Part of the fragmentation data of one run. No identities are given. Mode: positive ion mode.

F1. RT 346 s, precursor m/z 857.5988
      Mass    rel_int
---------------------
  184.0738          6
  283.2613         10
  309.2764         14
  375.1940          2
  578.5103          4
  579.5208          5
  579.5506          2
  580.5322          4
  725.5535          3
  849.0983          6
  849.1326          2
  854.8073          1
  857.6007        100

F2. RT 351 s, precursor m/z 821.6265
      Mass    rel_int
---------------------
  184.0738         25
  194.9978         43
  293.2108         21
  494.3987         19
  522.3411         17
  597.4786        100
  597.5052         21
  632.4965         19
  636.5407         21
  706.5370         29
  761.5805         38
  762.4488         44
  762.4678         25
  790.4388         19
  803.4969         21
  803.5186         41
  804.5369         34
  804.5736         42

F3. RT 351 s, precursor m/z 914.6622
      Mass    rel_int
---------------------
  133.0852          5
  177.1127          3
  309.2787        100
  353.3069          5
  415.2458          3
  441.3647          2
  507.3597          2
  520.4182          2
  547.4304          3
  591.4431          3
  608.4705          4
  654.5548          8
  897.6132          5
  906.1280         51
  906.6176          4

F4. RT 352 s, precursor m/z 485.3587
      Mass    rel_int
---------------------
  119.0896          2
  219.0623          4
  441.3725          2
  455.1974          4
  467.3333          2
  467.3536         40
  485.3588        100

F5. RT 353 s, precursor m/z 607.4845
      Mass    rel_int
---------------------
  313.2678          3
  589.4673          3
  607.4852        100

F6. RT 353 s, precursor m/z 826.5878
      Mass    rel_int
---------------------
  184.0715          7
  309.2761         12
  457.1976          3
  463.2548          1
  476.3192          2
  550.4970          2
  603.5357          2
  627.5323          7
  641.5397          1
  643.5432          1
  732.5311          2
  739.4227          2
  739.4609          4
  773.5941          4
  791.6042          1
  791.6245          1
  818.0692          4
  826.5863        100

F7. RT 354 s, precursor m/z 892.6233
      Mass    rel_int
---------------------
   89.0647          1
  133.0854          1
  177.1065          1
  195.1143          1
  239.1445          1
  266.0531          1
  309.2790         26
  331.1772          2
  353.3081          1
  419.2310          1
  459.3685          1
  507.2810          1
  615.5311          3
  627.5126          1
  832.4554          1
  875.5882          1
  884.1148         14
  892.6274        100

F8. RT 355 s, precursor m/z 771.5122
      Mass    rel_int
---------------------
  125.0061          1
  184.0718         20
  185.0768          5
  195.0031          7
  492.2945          1
  550.4778          1
  577.4966          3
  577.5193          2
  599.4802          1
  711.4346          2
  712.4252          4
  712.4491          5
  771.5143        100

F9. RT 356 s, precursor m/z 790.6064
      Mass    rel_int
---------------------
  184.0731         14
  369.3493          4
  404.3848          2
  605.5422          2
  732.5515        100
  790.5995         24

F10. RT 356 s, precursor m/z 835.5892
      Mass    rel_int
---------------------
  184.0701          7
  185.0746          1
  283.2617         13
  283.2752          2
  309.2755         15
  331.1774          1
  525.3591          1
  650.5159          2
  733.5540          2
  734.5375          6
  734.5659          9
  800.6008          5
  827.0647         14
  827.1035          4
  835.5876        100

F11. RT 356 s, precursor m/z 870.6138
      Mass    rel_int
---------------------
   89.0582          1
  133.0863          1
  265.2491          1
  283.1816          1
  309.2773         30
  331.1890          1
  353.3041          1
  419.2267          1
  419.3250          1
  564.3647          1
  575.5040          1
  679.4948          1
  754.5120          1
  853.5775          1
  862.0903         13
  870.6092        100

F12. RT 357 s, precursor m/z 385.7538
      Mass    rel_int
---------------------
  109.0637         25
  293.1712        100
  295.1824         83

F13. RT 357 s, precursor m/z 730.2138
      Mass    rel_int
---------------------
   86.1021          3
  125.0026          2
  184.0735        100
  185.0782          6
  309.2939          2
  476.3205          4
  544.5004         10
  571.4744          9
  668.4749          6
  668.4971          3
  668.5139          6
  695.4312          3
  695.4619          5
  705.5680          7
  705.5963         16
  712.5806          2
  727.5554         19
  727.5790         24

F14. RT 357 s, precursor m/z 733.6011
      Mass    rel_int
---------------------
   86.0981          2
  125.0001          6
  184.0732        100
  185.0764         31
  731.2073          5

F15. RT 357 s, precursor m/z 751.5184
      Mass    rel_int
---------------------
  146.9855          1
  476.3145         12
  478.3299         14
  549.4893          5
  568.5115          3
  623.4034         23
  692.4726          6
  692.4989          2
  692.5263          9
  751.5182        100

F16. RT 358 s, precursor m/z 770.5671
      Mass    rel_int
---------------------
  124.9984          1
  162.9545          2
  184.0734         17
  283.2613          2
  284.2656          1
  309.2829          2
  310.2878          1
  497.3585          1
  549.4948          1
  571.4734          1
  587.4453          1
  711.4383         21
  752.5364          1
  753.5724          1
  754.5123          1
  762.0292          1
  768.1071          1
  770.5623        100

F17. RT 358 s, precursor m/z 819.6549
      Mass    rel_int
---------------------
  184.0730         15
  335.1315          1
  339.3021          1
  340.2932          2
  366.3121          1
  732.5523        100
  784.5744          2
  788.5287          2
  802.5858          2
  819.6473          9

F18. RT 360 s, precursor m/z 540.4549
      Mass    rel_int
---------------------
   97.1027          5
  241.1842          4
  243.1966         27
  255.1981         15
  269.2082          4
  285.2440          6
  297.2566         10
  323.2509          6
  325.2715         16
  337.2643          4
  337.2784         15
  339.2805          4
  339.3000         12
  505.4213        100
  523.2900          5
  523.4142          8
  523.4393         16
  540.4500         12

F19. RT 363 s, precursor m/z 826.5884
      Mass    rel_int
---------------------
  133.0882          1
  177.1095          1
  243.1241          1
  265.2554          1
  287.1443          1
  309.2786         34
  331.1772          1
  341.3060          1
  353.3083          1
  419.2247          1
  627.5317          8
  641.5472          1
  739.4585          3
  782.5728          1
  809.5590          1
  818.0742         15
  818.5775          2
  826.5841        100

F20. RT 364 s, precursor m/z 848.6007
      Mass    rel_int
---------------------
  177.1094          1
  184.0719          6
  287.1543          1
  309.2789         24
  353.3019          1
  552.3347          2
  553.3387          1
  780.5489          1
  788.5825          1
  790.5678          2
  790.6068          1
  799.5016          2
  831.5848          3
  831.7091          3
  840.0867         11
  840.6061          1
  845.8909          2
  848.6022        100

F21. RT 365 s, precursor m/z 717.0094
      Mass    rel_int
---------------------
  124.9994          6
  133.0841          3
  184.0731        100
  309.2790         17
  575.4973         13
  699.5912          6
  699.9945          6
  715.2996          4
  717.0150         12

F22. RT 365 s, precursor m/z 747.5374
      Mass    rel_int
---------------------
  184.0715         16
  185.0750          3
  283.2635         17
  309.2798         18
  339.2913          5
  340.2953          1
  383.2422          1
  384.2543          7
  717.5927          3
  730.5242          1
  739.0054          9
  747.5469        100

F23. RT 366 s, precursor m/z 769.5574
      Mass    rel_int
---------------------
  146.9780          2
  184.0729         22
  283.2641          7
  309.2808          8
  502.3233          1
  575.5195          4
  597.4784         11
  597.5152          1
  721.4403          2
  721.4734         12
  721.5063          1
  758.5605        100
  759.5563          2
  759.5848          1
  760.5585          3
  761.0122          4
  761.5648          2
  769.5623         57

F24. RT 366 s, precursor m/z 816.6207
      Mass    rel_int
---------------------
  184.0730         14
  627.5352          5
  631.5567          1
  758.5674        100
  816.6207         20

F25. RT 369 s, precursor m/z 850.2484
      Mass    rel_int
---------------------
  266.9929         20
  281.0549         24
  297.0824         31
  309.2801         15
  310.2771         41
  311.2905         17
  355.0677         80
  371.1015         56
  371.1180         12
  417.3737         21
  429.0881         41
  445.1236         23
  519.1298         14
  781.5433         17
  804.4557         17
  815.2083         37
  841.6075         17
  850.2521        100

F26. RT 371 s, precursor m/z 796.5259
      Mass    rel_int
---------------------
  162.9557          2
  184.0748         16
  309.2792          3
  353.2621          1
  483.3497          3
  505.3548          1
  523.3672          3
  624.5207          2
  736.4433          8
  736.4680          3
  737.4557         25
  761.5816          3
  784.5731          3
  784.5928          3
  785.5569          3
  785.5914          4
  786.5664          3
  796.5290        100

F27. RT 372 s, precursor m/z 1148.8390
      Mass    rel_int
---------------------
  309.2932          1
  621.3204          2
  758.5223          3
  758.5709          5
  784.5980         10
  785.5906          5
  806.5682          6
 1113.7850          8
 1148.8292        100

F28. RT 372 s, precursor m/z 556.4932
      Mass    rel_int
---------------------
   89.0633          2
  121.1017          1
  133.0885          1
  177.1041          1
  283.2328          8
  284.2312         15
  285.2260         10
  311.2543         12
  312.2641         14
  313.2680         13
  316.1216          6
  371.2284         11
  520.4611          1
  521.4510         47
  539.4422          8
  539.4662          6
  556.4935        100

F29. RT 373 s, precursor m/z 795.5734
      Mass    rel_int
---------------------
  146.9976          4
  184.0720         18
  341.3045          6
  469.3704          3
  623.4857          5
  623.5013          5
  747.4848         14
  758.5551          2
  760.4583          4
  778.5981          8
  781.5546          7
  784.4684          2
  784.4969          7
  784.5811        100
  784.6373          2
  785.5468          2
  785.6017         11
  787.5854          4

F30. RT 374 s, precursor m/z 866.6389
      Mass    rel_int
---------------------
  184.0716         11
  781.5467          1
  808.5854        100
  866.6345         31

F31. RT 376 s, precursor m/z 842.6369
      Mass    rel_int
---------------------
  184.0728         12
  784.5826        100
  842.6323         27

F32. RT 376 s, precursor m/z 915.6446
      Mass    rel_int
---------------------
  133.0809          1
  177.1084          1
  184.0756          1
  243.1218          1
  287.1487          1
  309.2792         14
  311.2943         15
  375.1949          1
  553.4094          1
  655.5478          6
  784.5604          1
  784.5729          1
  784.5944          6
  830.5584          2
  897.6686          1
  907.1203          5
  907.1539          9
  915.6450        100

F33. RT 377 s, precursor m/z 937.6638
      Mass    rel_int
---------------------
  309.2776         13
  310.2867          1
  311.2909         12
  590.4918         12
  728.5974          4
  884.7020          7
  884.7292          4
  902.7120          4
  929.1367         16
  937.6670        100

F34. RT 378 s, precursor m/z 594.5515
      Mass    rel_int
---------------------
   59.0642         10
   59.0755          4
  204.1251          8
  577.5306          8
  594.5531        100

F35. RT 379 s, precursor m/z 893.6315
      Mass    rel_int
---------------------
   89.0630          1
  133.0805          1
  184.0731          3
  265.1548          1
  283.1703          2
  309.2776         10
  311.2978         15
  429.3764          1
  461.3853          1
  808.5826          4
  834.6160          2
  835.5325          1
  835.6097         35
  835.6398          3
  885.1335         13
  890.7851          3
  893.6376        100

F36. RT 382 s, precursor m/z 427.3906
      Mass    rel_int
---------------------
  161.1255          5
  165.0916        100
  177.0889         16
  179.1449         22
  185.1219         11
  205.1272         17
  219.1419         24
  409.3934         16
  427.3848         87

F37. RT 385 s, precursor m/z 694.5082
      Mass    rel_int
---------------------
  165.1580          1
  309.2776         17
  381.3081          2
  407.2708          1
  579.5334        100
  589.4865          1
  659.5280          4
  685.9991          8
  694.5092          7

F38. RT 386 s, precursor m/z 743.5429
      Mass    rel_int
---------------------
  125.0005          3
  184.0735        100
  185.0760         17
  503.3298          2
  601.5233          6
  602.5225         61
  734.5698          3

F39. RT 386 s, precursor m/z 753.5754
      Mass    rel_int
---------------------
  132.1395          5
  327.2864          3
  439.3330          6
  478.3297         13
  570.5271         43
  579.5248          7
  579.5544          5
  580.5466         15
  581.5428        100
  592.5104          4
  694.5118         84
  734.5452          4
  736.5855          4
  742.5741          8

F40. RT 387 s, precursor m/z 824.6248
      Mass    rel_int
---------------------
  184.0727         22
  185.0717          2
  505.3545          4
  507.3632          5
  509.3867          9
  523.3665          8
  525.3682          4
  619.5355          8
  625.5330          4
  639.5754          8
  641.4436          2
  736.5718          2
  737.5830          4
  756.5507          4
  766.5726        100
  771.6179          5
  789.6089          6
  807.6451         11

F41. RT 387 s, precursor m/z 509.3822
      Mass    rel_int
---------------------
   95.0822          2
   99.0791          3
  113.0611          7
  155.0703         16
  161.1351          2
  165.1289          3
  171.1371          9
  189.1289          5
  193.1218          5
  207.1389         25
  235.1317         20
  239.2324          2
  253.1387          6
  311.3081          3
  367.2802          4
  367.2978          2
  491.3687         19
  509.3795        100

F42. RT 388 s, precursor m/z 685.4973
      Mass    rel_int
---------------------
  309.2787        100

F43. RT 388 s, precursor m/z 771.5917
      Mass    rel_int
---------------------
  184.0725         12
  185.0764          4
  186.0775          3
  504.3409          1
  577.5110          1
  580.5267          3
  580.5524          1
  581.5317          4
  582.5396          7
  599.4999          1
  630.4844          1
  648.5164          1
  723.4852          2
  728.4707          6
  754.5310          1
  754.5612          1
  760.5869          8
  771.5979        100

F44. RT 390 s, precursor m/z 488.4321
      Mass    rel_int
---------------------
   59.0632          4
  164.0825          5
  165.0905         10
  205.1238          1
  359.2217          2
  430.3806        100
  488.4335         22

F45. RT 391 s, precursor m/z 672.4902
      Mass    rel_int
---------------------
  309.2751         57
  523.3433          4
  663.9715         23
  672.4926        100

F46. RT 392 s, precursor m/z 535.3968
      Mass    rel_int
---------------------
  113.0613         10
  139.0713          3
  153.1256          2
  155.0708         12
  171.1370          4
  175.1111          2
  189.1261          2
  193.1162          3
  207.1390         17
  235.1336         11
  237.1535          3
  253.1409          4
  265.2467          3
  393.2951          4
  393.3072          2
  517.3681          3
  517.3932         10
  535.3998        100

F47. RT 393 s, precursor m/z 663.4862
      Mass    rel_int
---------------------
   81.0742          2
  133.0909          1
  155.0646          1
  161.1354          1
  239.1454          3
  309.2799         90
  309.3181          3
  645.5978         10
  663.4905        100

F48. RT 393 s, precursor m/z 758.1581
      Mass    rel_int
---------------------
   86.0984          2
  125.0009          5
  184.0729        100
  739.6224          3

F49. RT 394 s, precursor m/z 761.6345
      Mass    rel_int
---------------------
   86.0980          3
  125.0002          7
  184.0728        100
  185.0756         41
  497.3425          2
  759.1475          7

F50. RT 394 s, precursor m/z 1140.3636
      Mass    rel_int
---------------------
  760.5301         11
  760.5812        100
  760.6015         21
  782.5640          5

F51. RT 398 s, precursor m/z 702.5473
      Mass    rel_int
---------------------
  279.2698          4
  280.2692          5
  311.2570          6
  312.2603          9
  313.2628          5
  337.2740         67
  338.2780        100
  339.2804         72
  364.2607         36
  365.2649         46
  366.2681         30
  391.2773          6
  461.2819          5
  462.2905          7
  559.5104          6
  560.5093         10
  561.5177         72
  684.5217          9

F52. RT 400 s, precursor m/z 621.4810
      Mass    rel_int
---------------------
  213.1721          3
  215.1420          4
  223.0551          5
  243.1733          4
  247.2382          3
  265.2546          4
  309.2794         81
  310.2845         14
  335.1736         14
  453.1271         19
  509.1837         30
  509.2050         11
  526.2096          8
  526.2371          6
  565.2300         16
  565.2526          6
  612.9556          2
  621.4802        100

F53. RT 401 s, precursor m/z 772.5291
      Mass    rel_int
---------------------
  164.0069          2
  184.0729         10
  185.0769          4
  186.0832          1
  305.2828          1
  412.2646          2
  467.3633          1
  603.5538          2
  609.5273          1
  631.4944          1
  631.5063          2
  631.5353          5
  729.4434          2
  729.4662          5
  729.4984          9
  772.5280        100

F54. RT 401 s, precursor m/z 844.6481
      Mass    rel_int
---------------------
  184.0731         13
  786.6008        100
  844.6533         23

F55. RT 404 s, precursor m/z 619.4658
      Mass    rel_int
---------------------
   89.0666          2
  177.1151          2
  247.2447          2
  273.2558          3
  309.2778        100
  339.2857          5
  347.2215          4
  560.5012          4
  602.4757          4
  602.4903          1
  610.9653          8
  619.4688         90

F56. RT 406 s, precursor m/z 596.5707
      Mass    rel_int
---------------------
   59.0641         16
  237.2177          3
  299.2227          3
  299.2566          4
  324.2595          2
  325.2372         53
  337.2752          2
  338.2763          3
  339.2805          4
  353.2699         34
  379.2794          5
  519.4391         34
  520.5048          4
  561.4783         18
  579.3685          3
  579.4720          4
  579.4983          2
  596.5725        100

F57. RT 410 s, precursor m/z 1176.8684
      Mass    rel_int
---------------------
  309.2800          8
  561.4500          2
  562.4351          1
  612.4620          1
  618.2028          1
  621.2876          1
  621.3104          4
  621.3405          1
  637.4801         22
  638.3371          2
  638.4830         26
  638.5419          1
 1159.8535          1
 1173.1580          1
 1176.8719        100

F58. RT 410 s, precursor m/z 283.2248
      Mass    rel_int
---------------------
   81.0709          8
   83.0873          8
   96.9501          9
  102.9694         83
  114.9624        100
  135.1101         32
  139.1052         21
  156.1058         11
  223.0516         27
  266.1448         15

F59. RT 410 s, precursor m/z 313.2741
      Mass    rel_int
---------------------
   57.0718          2
   57.0795          1
   65.0404          1
   71.0884          2
   81.0736          1
   83.0869          2
   85.1047          1
   91.0552         20
   95.0890          3
  149.0225         25
  170.0807          1
  205.0862         11
  230.1458          1
  257.2466          1
  295.1915          1
  296.1914          1
  296.2346          1
  313.2736        100

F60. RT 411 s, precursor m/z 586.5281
      Mass    rel_int
---------------------
  107.0855          3
  135.1158          2
  238.2241          4
  240.2357          3
  311.2576         17
  312.2551         34
  313.2646         71
  314.2674         60
  314.3038          3
  315.2674         34
  549.4654         21
  549.4814          9
  551.4805        100
  551.5043         37
  568.5004          5
  569.4363          9
  569.4962         16

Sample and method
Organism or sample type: Homo sapiens
Sample: material: white adipose tissue; time: 7 days; method: positive ion mode; dose: 1 uM
Dataset: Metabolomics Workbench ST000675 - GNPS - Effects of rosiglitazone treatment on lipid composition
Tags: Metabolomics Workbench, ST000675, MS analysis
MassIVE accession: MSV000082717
